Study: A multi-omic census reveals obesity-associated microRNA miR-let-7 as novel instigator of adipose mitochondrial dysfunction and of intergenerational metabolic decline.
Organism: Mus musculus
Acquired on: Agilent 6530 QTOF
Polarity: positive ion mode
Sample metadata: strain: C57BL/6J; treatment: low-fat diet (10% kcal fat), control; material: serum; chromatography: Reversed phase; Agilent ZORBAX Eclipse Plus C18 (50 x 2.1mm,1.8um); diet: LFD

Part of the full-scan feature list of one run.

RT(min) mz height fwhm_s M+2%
8.00 429.318 3.1e3 3 -
8.00 101.079 2.5e3 9 -
8.00 401.264 2.0e3 3 -
8.00 445.293 1.2e3 3 -
8.00 659.479 9.8e2 7 -
8.00 748.411 7.8e2 8 -
8.00 357.240 2.8e3 1 -
8.00 401.271 1.9e3 3 -
8.00 637.472 7.8e2 5 -
8.01 294.179 1.3e3 6 -
8.01 405.293 1.2e3 7 -
8.01 121.170 1.0e3 19 -
8.01 407.335 8.9e2 2 -
8.01 438.381 8.6e2 5 -
8.01 447.347 2.4e3 18 -
8.01 607.267 1.1e3 2 -
8.01 167.034 1.0e3 10 -
8.01 482.399 7.3e2 9 -
8.01 471.271 7.2e2 14 -
8.01 481.236 6.9e2 5 -
8.02 85.102 3.9e3 14 -
8.02 130.160 1.7e3 2 -
8.02 103.956 1.1e3 3 -
8.02 659.492 9.6e2 5 -
8.02 158.154 2.7e3 3 -
8.02 121.140 1.9e3 24 -
8.02 57.071 1.7e3 12 -
8.02 114.067 1.4e3 10 -
8.02 195.125 1.2e3 5 -
8.02 394.352 1.2e3 6 -
8.02 615.465 8.9e2 4 -
8.02 352.334 7.6e2 3 -
8.02 810.560 7.3e2 10 -
8.03 417.299 1.7e3 9 -
8.03 664.456 1.1e3 6 -
8.03 615.451 1.0e3 2 -
8.03 195.122 1.0e3 7 -
8.03 102.128 8.3e2 4 -
8.03 150.027 1.5e3 8 -
8.03 923.016 1.2e3 10 -
8.03 766.536 1.1e3 9 -
8.03 448.351 9.2e2 6 -
8.03 263.079 8.0e2 3 -
8.04 184.986 1.4e3 3 -
8.04 294.182 1.2e3 2 -
8.04 678.476 1.0e3 2 -
8.04 766.527 9.4e2 4 -
8.05 663.455 2.2e3 11 -
8.05 391.284 1.5e3 10 -
8.05 261.134 8.9e2 2 -
8.05 186.983 6.8e2 5 -
8.06 227.128 1.1e3 1 -
8.06 383.202 6.9e2 4 -
8.06 429.307 1.2e3 6 -
8.08 405.299 8.5e2 5 -
8.08 894.479 6.9e2 7 -
8.08 634.449 7.9e2 9 -
8.08 448.345 7.3e2 4 -
8.09 509.291 6.9e2 2 -
8.10 678.476 7.7e2 3 -
8.10 352.341 8.7e2 5 -
8.11 480.232 1.0e3 4 -
8.11 341.265 9.8e2 4 -
8.11 294.178 8.2e2 2 -
8.11 468.395 6.7e2 3 -
8.11 615.462 7.2e2 6 -
8.13 678.470 7.9e2 5 -
8.13 399.309 1.1e3 8 -
8.13 150.023 7.0e2 3 -
8.14 457.282 1.1e3 5 -
8.14 983.719 8.4e2 10 -
8.14 355.281 1.8e3 7 -
8.15 906.829 9.7e2 4 -
8.15 997.693 8.9e2 6 -
8.15 1042.784 7.2e2 5 -
8.16 498.895 2.3e3 3 -
8.16 273.167 9.5e2 11 -
8.16 974.801 8.6e2 4 -
8.17 485.192 1.6e3 27 -
8.17 263.075 9.8e2 5 -
8.17 430.908 3.1e3 2 -
8.17 362.924 3.1e3 5 -
8.17 566.885 2.4e3 5 -
8.17 634.868 1.9e3 4 -
8.17 770.846 1.3e3 5 -
8.17 906.813 1.2e3 4 -
8.17 900.428 1.1e3 4 -
8.17 420.872 9.9e2 4 -
8.17 983.701 9.3e2 2 -
8.18 294.936 1.9e3 4 -
8.18 900.443 1.3e3 7 -
8.18 216.921 1.2e3 7 -
8.18 64.102 1.2e3 7 -
8.18 927.708 6.6e2 2 -
8.18 997.682 1.4e3 3 -
8.18 427.248 1.4e3 10 -
8.18 135.002 1.0e3 5 -
8.18 941.696 9.8e2 2 -
8.18 901.420 8.9e2 3 -
8.18 158.151 7.4e2 4 -
8.19 443.308 3.1e3 11 -
8.19 899.428 2.4e3 4 -
8.19 509.276 1.2e3 3 -
8.19 651.850 8.9e2 4 -
8.19 663.451 8.8e2 4 -
8.19 349.182 7.5e2 4 -
8.19 352.335 6.7e2 6 -
8.19 379.913 1.4e3 2 -
8.19 456.303 7.7e2 6 -
8.20 311.926 1.2e3 2 -
8.20 464.893 8.2e2 2 -
8.21 619.427 1.2e3 3 -
8.21 331.093 1.2e3 3 -
8.21 566.859 8.3e2 1 -
8.21 175.952 2.5e3 3 -
8.21 181.948 2.2e3 2 -
8.21 413.894 1.4e3 1 -
8.21 685.430 1.3e3 13 -
8.21 498.871 1.1e3 1 -
8.21 305.153 9.2e2 4 -
8.21 393.287 6.7e2 4 -
8.21 549.865 6.6e2 2 -
8.22 260.930 3.1e3 1 -
8.22 277.919 2.8e3 2 -
8.22 345.906 2.5e3 1 -
8.22 455.304 1.7e3 12 -
8.22 335.876 8.3e2 2 -
8.22 247.883 2.2e3 1 -
8.22 354.842 9.1e2 2 -
8.22 259.940 8.8e2 1 -
8.23 162.905 4.0e3 2 -
8.23 261.129 2.8e3 4 -
8.23 227.122 2.7e3 5 -
8.23 575.409 1.1e3 2 -
8.23 576.392 8.8e2 2 -
8.23 82.945 2.7e3 2 -
8.23 233.910 1.6e3 2 -
8.23 173.077 1.1e3 2 -
8.23 487.356 8.5e2 5 -
8.23 727.446 6.8e2 4 -
8.23 252.987 6.6e2 1 -
8.24 399.302 1.8e3 7 -
8.24 531.378 1.4e3 3 -
8.24 427.242 1.2e3 1 -
8.24 284.911 7.4e2 2 -
8.24 683.421 7.2e2 3 -
8.24 218.918 2.4e3 2 -
8.24 901.413 1.8e3 1 -
8.24 355.279 1.7e3 8 -
8.24 487.351 1.1e3 3 -
8.24 941.687 6.8e2 3 -
8.25 343.129 4.0e3 2 -
8.25 379.110 3.3e3 2 -
8.25 447.096 2.0e3 1 -
8.25 488.867 1.8e3 2 -
8.25 135.001 1.7e3 2 -
8.25 556.852 1.6e3 1 -
8.25 352.892 1.5e3 2 -
8.25 624.840 1.5e3 2 -
8.25 422.878 8.5e2 1 -
8.26 194.116 2.1e3 4 -
8.26 411.113 2.0e3 3 -
8.26 104.106 1.9e3 5 -
8.26 479.102 1.4e3 2 -
8.26 760.810 1.2e3 2 -
8.26 828.799 1.1e3 1 -
8.26 1032.755 9.0e2 1 -
8.26 118.123 7.2e2 2 -
8.26 547.089 9.8e2 3 -
8.27 217.105 9.8e2 5 -
8.28 363.932 7.8e2 4 -
8.28 227.953 1.7e3 4 -
8.28 899.439 1.1e3 5 -
8.28 990.781 9.8e2 5 -
8.28 1043.806 9.0e2 2 -
8.28 228.955 7.6e2 4 -
8.29 215.125 3.1e3 3 -
8.29 378.901 1.5e3 7 -
8.29 901.045 1.4e3 3 -
8.29 514.878 1.2e3 4 -
8.29 1037.017 1.0e3 4 -
8.29 833.057 1.0e3 3 -
8.29 106.952 8.3e2 3 -
8.29 901.426 6.8e2 3 -
8.30 561.110 3.8e3 3 -
8.30 242.926 3.4e3 8 -
8.30 629.096 2.7e3 3 -
8.30 697.087 1.9e3 3 -
8.30 582.861 1.2e3 7 -
8.30 759.289 8.0e2 2 -
8.30 771.860 7.8e2 2 -
8.30 310.915 7.6e2 7 -
8.30 698.080 6.7e2 4 -
8.30 765.072 1.6e3 3 -
8.30 431.918 1.1e3 5 -
8.30 969.033 9.7e2 3 -
8.30 650.853 9.5e2 3 -
8.30 854.813 8.5e2 5 -
8.31 650.849 1.1e3 7 -
8.32 718.836 9.5e2 6 -
8.32 399.180 2.4e3 2 -
8.32 786.826 9.7e2 6 -
8.33 273.167 2.0e3 3 -
8.33 149.127 1.4e3 7 -
8.33 446.888 1.4e3 9 -
8.33 194.120 1.2e3 3 -
8.33 399.305 1.0e3 2 -
8.33 339.156 2.1e3 2 -
8.33 293.178 1.3e3 3 -
8.33 407.145 1.0e3 2 -
8.33 459.276 7.1e2 7 -
8.34 421.224 2.5e3 2 -
8.34 443.204 1.6e3 3 -
8.34 394.353 7.1e2 2 -
8.34 507.139 2.8e3 2 -
8.34 439.150 2.8e3 3 -
8.34 575.124 2.0e3 2 -
8.34 336.311 1.4e3 2 -
8.35 130.159 4.0e3 4 -
8.35 182.189 2.7e3 3 -
8.35 460.290 1.1e3 3 -
8.35 643.110 1.1e3 2 -
8.35 380.332 1.0e3 2 -
8.35 711.098 1.0e3 2 -
8.35 609.275 8.1e2 3 -
8.35 227.954 7.4e2 3 -
8.35 779.089 7.0e2 3 -
8.35 145.111 6.9e2 3 -
8.35 122.094 1.9e3 3 -
8.35 182.191 1.9e3 3 -
8.35 465.248 9.0e2 2 -
8.35 438.381 8.4e2 4 -
8.35 106.950 7.1e2 8 -
8.35 424.363 6.7e2 2 -
8.36 332.327 1.7e3 4 -
8.36 331.206 1.5e3 4 -
8.36 200.236 1.4e3 2 -
8.36 356.351 1.1e3 3 -
8.36 514.871 9.8e2 2 -
8.36 922.796 6.7e2 2 -
8.37 304.301 2.5e3 2 -
8.37 121.140 2.4e3 35 -
8.37 274.275 2.2e3 3 -
8.37 298.347 1.6e3 2 -
8.37 331.212 1.3e3 4 -
8.37 478.324 8.5e2 2 -
8.37 362.337 6.7e2 2 -
8.38 458.278 1.6e3 7 -
8.38 140.069 6.8e2 4 -
8.39 293.173 2.4e3 3 -
8.39 118.086 1.5e3 4 -
8.39 906.831 1.4e3 3 -
8.39 114.068 1.4e3 13 -
8.40 894.486 1.2e3 11 -
8.40 430.385 1.2e3 2 -
8.40 684.205 7.8e2 14 47
8.42 915.415 8.1e2 9 -
8.42 459.282 9.9e2 4 -
8.42 405.295 7.8e2 4 -
8.42 722.503 6.7e2 3 -
8.43 899.442 1.6e3 23 -
8.43 195.125 8.8e2 7 -
8.43 915.405 7.1e2 7 -
8.43 443.305 1.5e3 5 -
8.43 59.061 1.3e3 12 -
8.43 389.396 7.6e2 2 -
8.43 901.430 6.7e2 11 -
8.44 294.179 9.4e2 6 -
8.44 422.326 1.9e3 22 -
8.44 645.467 7.5e2 7 -
8.44 426.316 7.2e2 5 -
8.45 455.302 1.7e3 6 -
8.45 217.108 1.0e3 2 -
8.45 906.825 9.7e2 9 -
8.45 703.472 7.0e2 4 -
8.45 360.338 6.5e2 3 -
8.46 448.353 9.4e2 9 -
8.46 770.856 9.4e2 4 -
8.46 435.321 9.4e2 3 -
8.46 65.021 9.3e2 1 -
8.46 274.273 8.9e2 13 -
8.46 722.510 7.1e2 3 -
8.46 941.708 7.1e2 7 -
8.46 566.887 1.6e3 20 -
8.46 122.092 1.3e3 3 -
8.46 450.317 8.5e2 4 -
8.46 459.288 8.1e2 2 -
8.48 100.156 1.1e3 4 -
8.48 227.122 9.9e2 2 -
8.48 861.614 8.3e2 18 -
8.49 485.197 9.4e2 4 -
8.49 623.453 8.3e2 5 -
8.49 261.131 7.9e2 4 -
8.49 473.265 6.9e2 8 -
8.50 57.071 1.3e3 32 -
8.50 456.300 6.6e2 8 -
8.50 227.127 1.1e3 9 -
8.50 703.478 9.3e2 2 -
8.51 458.282 1.7e3 7 -
8.51 257.304 1.1e3 19 -
8.51 426.314 9.1e2 2 -
8.51 704.475 8.1e2 2 -
8.51 501.163 7.8e2 6 -
8.51 1042.794 7.1e2 14 -
8.51 473.274 6.9e2 7 -
8.52 377.227 8.7e2 3 -
8.52 900.433 7.7e2 2 -
8.53 455.296 1.7e3 12 -
8.53 121.170 9.9e2 11 -
8.53 360.343 7.4e2 4 -
8.53 293.175 3.8e3 65 -
8.53 579.429 1.0e3 5 -
8.53 158.153 6.6e2 15 -
8.54 509.287 7.0e2 5 -
8.54 485.195 1.0e3 2 -
8.54 229.273 6.8e2 9 -
8.54 957.675 6.6e2 3 -
8.55 391.285 1.5e3 16 -
8.55 480.230 1.2e3 2 -
8.55 459.281 7.4e2 9 -
8.55 284.328 6.6e2 9 -
8.55 340.362 1.6e3 3 -
8.55 443.309 1.4e3 7 -
8.56 249.207 1.1e3 5 -
8.56 992.747 6.9e2 14 -
8.56 150.027 1.2e3 13 -
8.56 941.698 7.8e2 18 -
8.56 501.169 6.7e2 4 -
8.56 915.419 6.7e2 5 -
8.57 271.186 1.6e3 4 -
8.57 703.473 8.0e2 3 -
8.58 810.556 6.7e2 3 -
8.58 60.046 1.3e3 12 -
8.59 634.881 1.2e3 4 -
8.59 601.445 9.5e2 8 -
8.59 352.338 9.5e2 10 -
8.59 1013.681 6.8e2 12 -
8.59 276.168 1.3e3 17 -
8.59 443.306 1.2e3 3 -
8.59 273.167 8.0e2 11 -
8.59 703.485 7.6e2 6 -
8.60 458.280 1.6e3 3 -
8.60 663.450 9.2e2 2 -
8.60 263.076 9.3e2 13 -
8.60 261.133 9.1e2 2 -
8.60 135.003 8.6e2 9 -
8.60 159.026 7.2e2 4 -
8.60 426.312 7.1e2 8 -
8.61 128.152 8.1e2 27 -
8.61 448.352 8.1e2 14 -
8.61 468.414 7.2e2 2 -
8.61 341.364 6.8e2 4 -
8.62 566.894 1.3e3 7 -
8.62 473.269 7.8e2 10 -
8.62 363.215 6.6e2 3 -
8.63 997.698 9.2e2 17 -
8.63 294.179 9.1e2 12 -
8.64 447.347 2.7e3 52 -
8.64 435.327 9.0e2 3 -
8.64 459.273 8.3e2 3 -
8.65 943.983 1.7e3 3 -
8.65 145.112 1.1e3 4 -
8.65 900.449 7.3e2 13 -
8.65 722.504 1.0e3 34 -
8.65 1013.667 7.8e2 4 -
8.66 85.102 2.8e3 67 -
8.66 498.898 1.6e3 5 -
8.66 983.713 8.0e2 10 -
8.66 178.124 7.9e2 19 -
8.66 634.453 8.3e2 6 -
8.66 678.473 6.9e2 18 -
8.67 391.285 1.6e3 4 -
8.67 227.125 1.5e3 17 -
8.67 352.334 9.8e2 2 -
8.67 997.687 7.0e2 3 -
8.67 227.128 1.1e3 2 -
8.68 294.182 7.0e2 3 -
8.68 513.393 6.8e2 11 -
8.69 999.693 9.6e2 40 -
8.69 147.078 8.1e2 2 -
8.69 974.809 7.1e2 3 -
8.69 458.282 1.5e3 15 -
8.69 229.272 1.1e3 9 -
8.69 274.277 8.6e2 5 -
8.69 983.724 8.4e2 3 -
8.69 434.198 7.0e2 2 -
8.70 406.297 6.9e2 3 -
8.70 332.331 6.5e2 4 -
8.70 435.335 1.1e3 13 -
8.71 443.308 1.5e3 13 -
8.71 456.309 7.3e2 11 -
8.71 663.453 1.2e3 12 -
8.71 122.091 1.0e3 3 -
8.72 263.078 6.8e2 2 -
8.72 60.045 1.4e3 3 -
8.72 361.223 7.2e2 5 -
8.72 584.472 6.9e2 4 -
8.73 383.206 1.6e3 6 -
8.73 459.279 8.2e2 4 -
8.73 861.624 7.7e2 18 -
